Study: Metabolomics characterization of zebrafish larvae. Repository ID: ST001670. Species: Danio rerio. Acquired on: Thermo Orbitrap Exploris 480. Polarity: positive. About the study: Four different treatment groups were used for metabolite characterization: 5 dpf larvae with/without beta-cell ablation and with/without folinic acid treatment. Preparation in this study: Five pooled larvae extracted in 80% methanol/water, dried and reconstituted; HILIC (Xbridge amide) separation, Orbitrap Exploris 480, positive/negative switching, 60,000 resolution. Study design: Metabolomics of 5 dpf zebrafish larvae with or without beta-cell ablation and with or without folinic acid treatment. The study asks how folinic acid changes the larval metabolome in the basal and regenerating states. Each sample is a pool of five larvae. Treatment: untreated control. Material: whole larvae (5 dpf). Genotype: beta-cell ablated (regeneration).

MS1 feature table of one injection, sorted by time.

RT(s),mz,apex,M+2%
232,79.230,8.7e4,-
232,287.044,8.2e4,-
233,82.048,1.2e5,-
233,230.248,9.7e4,-
233,342.044,9.3e4,-
234,82.053,3.8e5,-
234,510.390,1.5e5,-
234,181.038,7.8e4,-
234,607.453,1.6e5,-
234,492.309,9.6e4,-
234,502.292,8.9e4,-
234,186.058,7.9e4,-
236,341.305,1.8e5,-
237,606.450,5.0e5,-
237,504.306,3.0e5,-
237,182.081,1.7e5,-
237,424.145,1.0e5,-
237,82.053,3.6e5,-
237,464.314,1.7e5,-
237,208.097,1.7e5,-
237,334.059,1.3e5,-
238,188.128,7.2e5,-
238,345.087,6.2e5,-
238,165.064,3.9e5,-
238,223.096,3.9e5,-
238,216.123,2.5e5,-
238,194.057,2.3e5,-
238,478.293,2.0e5,-
238,580.434,1.9e5,-
238,212.092,1.8e5,-
238,435.815,1.3e5,-
238,422.806,1.1e5,-
238,236.091,1.1e5,-
238,313.274,1.0e5,-
238,178.086,9.1e4,-
238,206.067,9.0e4,-
238,299.160,8.0e4,-
239,802.538,4.1e5,-
239,463.128,3.9e5,-
239,121.040,3.0e5,-
239,358.113,2.6e5,-
239,476.275,1.4e5,-
239,385.318,1.3e5,-
239,538.423,1.3e5,-
239,314.119,1.2e5,-
239,214.082,1.2e5,-
239,608.392,1.1e5,-
239,271.075,9.8e4,-
240,94.729,5.0e5,-
240,275.142,4.2e5,-
240,94.841,2.6e5,-
240,221.092,1.8e5,-
240,827.599,1.1e5,-
240,737.532,8.8e4,-
240,581.364,8.6e4,-
241,150.055,4.1e5,-
241,267.156,3.4e5,-
241,151.061,1.3e5,-
241,177.089,8.4e4,-
241,253.141,7.9e4,-
241,97.620,1.2e5,-
242,580.361,2.6e5,-
242,456.135,7.8e4,-
243,244.081,5.7e5,-
243,252.073,5.1e5,-
243,234.062,2.7e5,-
243,826.596,2.1e5,-
243,874.536,1.8e5,-
243,440.314,1.6e5,-
243,316.065,1.2e5,-
243,97.731,8.9e4,-
243,322.097,8.4e4,-
243,233.149,1.3e5,-
243,311.110,9.3e4,-
243,210.110,8.3e4,-
245,97.731,1.4e5,-
245,387.112,1.1e5,-
246,694.422,1.5e5,-
246,736.527,1.3e5,-
246,726.507,9.2e4,-
247,752.522,4.9e5,-
247,512.371,4.8e5,-
247,786.507,1.7e5,-
247,784.549,1.7e5,-
247,243.134,1.7e5,-
247,475.326,1.5e5,-
247,364.100,1.2e5,-
247,302.086,1.1e5,-
247,403.378,1.0e5,-
247,131.904,1.1e5,-
248,420.405,1.3e5,-
249,194.097,1.8e5,-
249,92.948,1.0e5,-
252,787.511,9.3e4,-
255,470.370,1.8e5,-
255,89.396,9.5e4,-
256,98.071,7.2e5,-
256,101.071,2.0e5,-
256,99.055,8.1e4,-
256,702.214,4.2e5,51
